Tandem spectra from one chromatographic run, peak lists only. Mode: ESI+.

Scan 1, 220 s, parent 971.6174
[
104.107, 13
459.248, 6
518.321, 100
518.967, 3
519.327, 16
913.522, 7
967.500, 4
]

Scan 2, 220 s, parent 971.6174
[
104.104, 3
459.245, 4
518.323, 100
519.164, 4
519.324, 11
522.345, 2
971.606, 20
]

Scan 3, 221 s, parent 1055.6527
[
104.107, 20
501.237, 19
531.404, 12
534.297, 75
560.310, 100
561.313, 15
563.092, 3
569.353, 4
1040.657, 4
1055.641, 64
]

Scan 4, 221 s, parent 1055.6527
[
501.240, 4
518.346, 5
534.296, 38
542.265, 6
546.318, 6
560.310, 8
561.307, 8
1009.550, 6
1055.643, 100
]

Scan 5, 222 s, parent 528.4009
[
86.097, 4
89.062, 7
104.107, 100
177.114, 3
184.074, 66
229.140, 2
245.077, 2
258.110, 2
345.323, 6
452.316, 3
510.386, 3
511.388, 11
]

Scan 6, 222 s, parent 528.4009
[
86.095, 9
104.108, 100
133.084, 6
184.074, 60
327.203, 4
371.225, 4
429.183, 6
445.202, 3
492.272, 6
510.381, 7
511.389, 22
528.396, 50
]

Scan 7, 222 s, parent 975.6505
[
62.059, 15
98.983, 6
104.106, 8
117.090, 9
184.071, 21
346.329, 7
348.337, 5
469.337, 6
487.353, 12
488.352, 27
489.356, 14
497.347, 8
522.355, 100
523.355, 10
]

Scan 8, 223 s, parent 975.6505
[
63.064, 13
133.086, 6
346.328, 7
347.336, 8
469.334, 7
487.354, 35
488.356, 84
488.435, 8
489.360, 65
496.339, 16
522.355, 100
523.109, 3
523.358, 19
916.191, 4
]

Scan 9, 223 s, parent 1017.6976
[
184.069, 16
496.338, 37
519.336, 21
522.353, 27
523.363, 12
530.383, 14
531.203, 12
531.315, 30
531.408, 14
532.316, 35
536.369, 10
696.432, 9
895.529, 8
1017.684, 100
]

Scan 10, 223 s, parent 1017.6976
[
104.108, 13
496.340, 31
510.336, 7
529.399, 15
530.405, 5
531.226, 4
531.318, 11
533.283, 4
537.363, 10
544.336, 5
625.450, 5
1017.685, 100
]

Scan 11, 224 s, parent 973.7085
[
62.060, 7
346.333, 17
469.342, 20
487.353, 100
488.356, 10
]

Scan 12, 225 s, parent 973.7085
[
62.059, 2
346.332, 5
469.341, 6
487.353, 100
488.356, 12
973.697, 21
]

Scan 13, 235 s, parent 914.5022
[
149.134, 3
476.261, 2
532.346, 3
574.322, 7
605.209, 5
613.069, 4
731.429, 17
732.424, 7
855.420, 29
856.420, 8
914.493, 100
]

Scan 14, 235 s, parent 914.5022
[
105.107, 8
508.305, 4
731.425, 9
855.411, 12
856.355, 7
914.496, 100
]

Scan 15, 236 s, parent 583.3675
[
237.118, 19
371.227, 8
420.314, 10
567.451, 20
583.362, 100
]

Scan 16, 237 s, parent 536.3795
[
104.107, 27
184.072, 15
233.154, 7
247.238, 10
265.248, 10
355.072, 61
355.143, 13
371.101, 16
421.349, 6
461.293, 3
536.373, 100
]

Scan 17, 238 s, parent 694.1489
[
184.075, 3
307.262, 10
314.277, 5
339.166, 3
351.288, 2
600.088, 6
601.103, 2
694.142, 100
]

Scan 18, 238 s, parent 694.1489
[
184.074, 7
307.263, 3
339.168, 26
340.169, 10
393.296, 9
506.050, 5
661.768, 6
694.139, 100
]

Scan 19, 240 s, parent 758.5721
[
131.070, 8
133.084, 22
283.262, 60
284.268, 12
319.158, 19
327.291, 18
415.148, 5
574.336, 3
679.560, 7
705.576, 9
741.530, 19
742.533, 16
749.468, 10
758.562, 100
]

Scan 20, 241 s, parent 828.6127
[
89.059, 37
124.998, 8
133.084, 5
135.100, 3
184.074, 47
265.162, 5
267.175, 3
273.257, 11
309.279, 100
310.278, 5
441.356, 3
509.179, 5
811.571, 9
828.605, 38
]

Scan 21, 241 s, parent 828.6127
[
87.045, 7
163.149, 4
175.131, 4
184.073, 8
309.276, 24
341.210, 3
382.263, 5
588.362, 4
785.189, 4
823.127, 2
828.602, 100
]

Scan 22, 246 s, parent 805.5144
[
700.451, 14
787.508, 7
805.508, 100
]

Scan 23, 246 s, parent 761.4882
[
89.060, 13
109.032, 5
307.263, 6
308.266, 7
373.212, 2
387.140, 8
395.154, 5
411.232, 5
626.374, 7
761.480, 100
]

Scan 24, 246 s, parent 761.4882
[
223.148, 10
249.170, 5
702.369, 19
742.377, 6
761.482, 100
]

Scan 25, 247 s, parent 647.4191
[
297.158, 3
298.062, 6
373.210, 4
431.133, 8
588.282, 13
589.353, 2
647.413, 100
]

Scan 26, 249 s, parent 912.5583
[
104.107, 13
166.061, 4
481.208, 13
503.253, 12
504.263, 8
546.354, 25
562.327, 100
562.862, 4
563.332, 11
]

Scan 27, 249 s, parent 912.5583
[
104.106, 12
337.271, 2
481.208, 16
487.274, 5
503.247, 4
504.187, 3
546.355, 25
562.326, 100
563.327, 9
584.313, 5
659.049, 2
912.548, 70
]

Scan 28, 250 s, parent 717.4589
[
104.106, 13
162.954, 5
175.112, 2
389.184, 31
390.187, 3
512.430, 2
534.375, 4
717.455, 100
]

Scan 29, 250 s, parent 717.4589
[
373.103, 4
389.186, 40
390.190, 6
534.360, 5
658.353, 3
717.453, 100
]

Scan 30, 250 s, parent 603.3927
[
89.060, 7
177.115, 13
551.309, 3
561.255, 8
603.390, 100
]

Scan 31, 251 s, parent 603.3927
[
463.328, 5
502.816, 3
503.312, 3
525.897, 5
546.355, 9
560.299, 5
561.852, 2
594.916, 5
603.384, 100
]

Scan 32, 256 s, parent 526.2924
[
105.107, 9
106.114, 5
133.085, 11
167.979, 13
177.110, 12
221.135, 8
258.116, 3
465.236, 50
508.372, 6
509.406, 28
510.408, 5
526.288, 100
]

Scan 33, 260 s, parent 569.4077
[
133.085, 11
227.260, 10
271.200, 7
325.271, 4
487.377, 4
554.251, 5
569.401, 100
]

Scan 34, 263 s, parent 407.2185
[
87.082, 16
94.025, 4
250.176, 19
325.212, 100
325.266, 3
326.215, 15
407.220, 9
]

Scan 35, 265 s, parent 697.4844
[
169.056, 3
203.142, 12
311.293, 3
341.186, 100
342.184, 14
636.280, 5
697.479, 15
]

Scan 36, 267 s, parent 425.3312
[
96.991, 100
98.987, 38
133.084, 13
222.128, 17
267.149, 44
268.141, 30
269.226, 51
277.209, 16
333.273, 53
343.132, 25
]

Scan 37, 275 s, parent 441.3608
[
284.174, 7
424.335, 13
441.355, 100
]

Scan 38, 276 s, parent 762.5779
[
199.132, 100
225.148, 16
283.267, 12
284.267, 11
309.278, 66
331.213, 12
577.519, 6
762.572, 79
]

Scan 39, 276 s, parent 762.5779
[
199.131, 20
309.276, 14
591.258, 3
762.572, 100
]

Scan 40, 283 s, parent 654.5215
[
89.058, 25
96.921, 29
132.072, 17
139.015, 13
311.295, 100
312.297, 27
355.321, 7
474.953, 4
519.401, 21
573.405, 5
]

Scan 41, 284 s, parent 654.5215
[
109.027, 33
133.085, 37
301.206, 31
311.296, 100
376.321, 18
377.308, 7
487.358, 9
579.476, 7
605.441, 8
619.192, 10
636.507, 5
637.485, 29
654.514, 38
]

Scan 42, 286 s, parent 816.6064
[
184.073, 74
185.077, 24
253.197, 15
259.239, 9
572.509, 9
633.482, 10
647.571, 20
665.587, 66
666.584, 15
683.598, 100
684.605, 27
701.611, 21
702.606, 13
763.551, 5
]

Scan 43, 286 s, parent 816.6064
[
101.059, 12
125.061, 6
665.587, 27
666.145, 8
666.589, 9
683.599, 100
684.607, 5
701.617, 3
702.597, 4
736.644, 50
737.639, 17
763.546, 11
]

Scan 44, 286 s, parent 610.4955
[
136.043, 3
250.175, 9
311.297, 100
311.336, 6
312.295, 7
343.204, 7
594.463, 5
]

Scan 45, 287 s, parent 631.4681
[
200.138, 7
200.157, 5
327.227, 100
328.232, 10
631.461, 17
]

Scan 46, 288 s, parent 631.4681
[
225.061, 10
327.228, 78
328.238, 11
631.463, 100
]

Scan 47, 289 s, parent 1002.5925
[
555.310, 3
691.739, 9
697.431, 6
715.373, 5
788.489, 15
819.507, 4
911.481, 4
912.492, 3
914.498, 4
970.554, 31
1002.582, 100
]

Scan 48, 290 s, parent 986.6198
[
361.173, 14
771.522, 16
839.497, 7
888.439, 10
895.508, 30
898.515, 10
898.561, 5
928.471, 13
954.583, 33
954.662, 9
955.590, 6
986.606, 100
]

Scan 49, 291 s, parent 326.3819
[
186.217, 6
226.072, 6
326.378, 100
]

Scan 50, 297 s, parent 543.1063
[
123.113, 39
211.032, 16
228.055, 100
]

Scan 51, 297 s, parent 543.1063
[
80.951, 5
225.095, 4
259.174, 6
281.048, 6
490.355, 13
543.100, 100
]

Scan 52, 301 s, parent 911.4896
[
326.183, 12
710.531, 6
834.535, 7
911.479, 100
]

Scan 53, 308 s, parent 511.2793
[
221.135, 12
241.056, 10
346.958, 5
429.227, 16
495.394, 10
511.274, 100
]

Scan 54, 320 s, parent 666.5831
[
287.235, 5
311.303, 9
329.243, 100
330.245, 19
534.424, 6
631.329, 6
]

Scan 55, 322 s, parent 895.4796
[
200.121, 8
299.347, 9
441.295, 12
838.043, 5
895.472, 100
]

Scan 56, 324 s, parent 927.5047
[
97.063, 20
286.991, 27
371.100, 7
599.296, 13
645.246, 5
650.527, 29
685.473, 12
824.497, 7
845.549, 8
927.496, 100
]

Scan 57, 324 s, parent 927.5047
[
470.335, 10
650.518, 27
650.568, 14
912.800, 5
927.494, 100
]

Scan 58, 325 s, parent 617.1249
[
117.090, 8
133.087, 23
177.114, 2
209.027, 16
225.059, 13
283.044, 20
284.052, 11
316.292, 9
343.135, 14
358.070, 16
359.059, 11
460.285, 5
575.241, 5
617.116, 100
]

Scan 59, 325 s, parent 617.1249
[
113.095, 16
299.078, 17
300.081, 6
360.066, 4
374.089, 9
459.282, 8
599.471, 3
617.117, 100
]

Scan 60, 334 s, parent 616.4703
[
133.855, 17
303.174, 41
311.254, 37
330.245, 59
455.342, 19
459.284, 42
557.356, 16
582.513, 5
599.460, 11
599.706, 13
616.469, 100
]

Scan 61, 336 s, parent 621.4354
[
109.100, 42
164.078, 100
286.246, 48
333.243, 29
509.420, 14
]

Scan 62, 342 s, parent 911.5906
[
131.084, 24
184.075, 63
201.163, 12
261.034, 16
265.256, 21
356.067, 10
367.318, 38
445.121, 10
577.494, 12
651.535, 63
652.535, 38
654.123, 10
800.389, 12
853.555, 100
]

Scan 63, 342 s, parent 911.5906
[
86.094, 28
184.072, 9
283.234, 9
323.239, 8
369.280, 2
580.095, 3
607.323, 5
651.533, 100
652.089, 4
652.534, 29
853.554, 81
]

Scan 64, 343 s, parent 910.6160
[
124.998, 16
145.101, 22
184.073, 100
221.083, 9
281.049, 11
283.021, 24
342.308, 20
476.013, 9
650.510, 12
651.529, 29
812.523, 13
851.525, 15
852.555, 99
853.558, 26
]

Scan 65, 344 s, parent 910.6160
[
184.070, 11
283.020, 22
339.287, 5
372.095, 15
501.432, 6
628.536, 11
651.539, 8
653.127, 3
852.553, 100
852.830, 5
853.558, 35
876.172, 4
]

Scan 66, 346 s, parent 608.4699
[
104.108, 21
184.075, 10
490.063, 16
590.449, 25
591.458, 4
608.464, 100
]

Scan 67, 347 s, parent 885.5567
[
91.055, 12
131.087, 15
184.072, 39
195.113, 28
225.159, 15
283.020, 13
341.305, 49
358.242, 13
625.520, 100
626.513, 43
741.441, 11
758.414, 13
768.538, 13
828.551, 22
]

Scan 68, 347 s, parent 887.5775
[
69.069, 5
149.095, 14
161.128, 5
177.130, 7
184.074, 14
203.174, 7
269.225, 12
287.236, 6
341.301, 17
343.261, 4
627.535, 100
628.534, 9
745.412, 6
829.557, 21
]

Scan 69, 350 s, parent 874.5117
[
223.976, 100
614.524, 57
651.540, 50
]

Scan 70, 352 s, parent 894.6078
[
184.073, 100
835.461, 22
836.447, 4
894.602, 71
]

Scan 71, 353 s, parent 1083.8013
[
229.156, 11
313.180, 12
553.391, 100
554.392, 30
]

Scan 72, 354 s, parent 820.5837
[
86.095, 7
134.090, 10
137.132, 9
184.072, 100
198.972, 3
459.066, 2
761.428, 5
820.578, 36
]

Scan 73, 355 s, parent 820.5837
[
162.954, 7
184.074, 41
219.122, 8
338.302, 10
761.432, 12
762.531, 5
814.552, 4
820.579, 100
]

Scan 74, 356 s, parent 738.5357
[
107.086, 6
184.074, 16
215.182, 5
335.255, 14
596.486, 2
597.400, 5
597.485, 95
598.493, 25
623.500, 12
730.533, 12
738.538, 100
]

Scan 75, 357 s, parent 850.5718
[
256.210, 14
385.273, 7
665.549, 100
666.558, 22
768.492, 20
792.547, 8
850.566, 94
]

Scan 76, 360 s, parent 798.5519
[
95.085, 22
146.978, 12
184.072, 100
185.078, 8
186.077, 21
389.302, 7
615.470, 25
739.425, 3
739.464, 15
740.474, 9
743.561, 7
798.545, 25
]

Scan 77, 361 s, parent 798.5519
[
86.094, 8
184.070, 15
743.561, 16
780.631, 23
794.520, 16
798.541, 100
]

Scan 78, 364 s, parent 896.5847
[
837.524, 100
]

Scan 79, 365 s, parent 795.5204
[
67.055, 13
86.096, 14
163.958, 10
184.072, 100
185.075, 36
186.075, 5
198.088, 13
337.278, 7
494.320, 6
612.508, 6
736.456, 15
736.654, 5
737.451, 5
795.510, 71
]

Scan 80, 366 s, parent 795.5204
[
162.953, 18
184.072, 100
198.088, 12
612.493, 15
736.435, 47
737.447, 9
]

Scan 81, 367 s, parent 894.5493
[
186.078, 9
780.550, 8
835.459, 21
894.543, 100
]

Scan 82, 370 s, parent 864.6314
[
184.073, 71
185.076, 8
723.532, 3
724.551, 13
805.500, 11
806.569, 100
]

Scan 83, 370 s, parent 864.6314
[
184.072, 14
679.562, 6
680.570, 16
806.568, 100
806.637, 4
807.574, 15
]

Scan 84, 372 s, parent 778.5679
[
184.072, 100
719.458, 5
778.568, 17
]

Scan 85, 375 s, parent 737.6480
[
184.072, 100
596.502, 4
597.487, 18
721.432, 6
737.641, 8
]

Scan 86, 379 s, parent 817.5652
[
184.072, 38
676.542, 100
758.564, 5
759.572, 17
]

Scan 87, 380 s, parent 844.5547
[
86.095, 100
457.266, 12
661.452, 23
661.530, 8
751.964, 14
784.489, 17
785.449, 69
786.596, 5
]

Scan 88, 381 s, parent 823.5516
[
104.105, 3
124.998, 5
162.956, 18
184.072, 100
185.074, 10
186.078, 24
254.254, 2
256.233, 8
556.611, 2
721.472, 4
764.473, 19
765.465, 8
823.546, 73
]

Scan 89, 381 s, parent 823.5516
[
184.073, 32
185.076, 10
186.075, 20
639.522, 3
640.473, 7
641.466, 5
764.464, 3
765.469, 5
773.586, 5
815.576, 5
823.543, 100
]

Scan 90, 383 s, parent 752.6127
[
124.998, 3
160.119, 6
184.073, 100
327.290, 3
611.505, 4
752.607, 35
]

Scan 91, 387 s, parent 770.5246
[
70.071, 15
164.010, 44
184.074, 100
185.075, 14
186.080, 17
607.513, 32
629.510, 40
630.378, 5
630.498, 11
727.471, 58
]

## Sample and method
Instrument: 6560 Q-TOF LC/MS
Study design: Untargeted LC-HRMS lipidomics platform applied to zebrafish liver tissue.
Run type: pooled QC
Title: Lipidomics of zebrafish liver tissues
Accession: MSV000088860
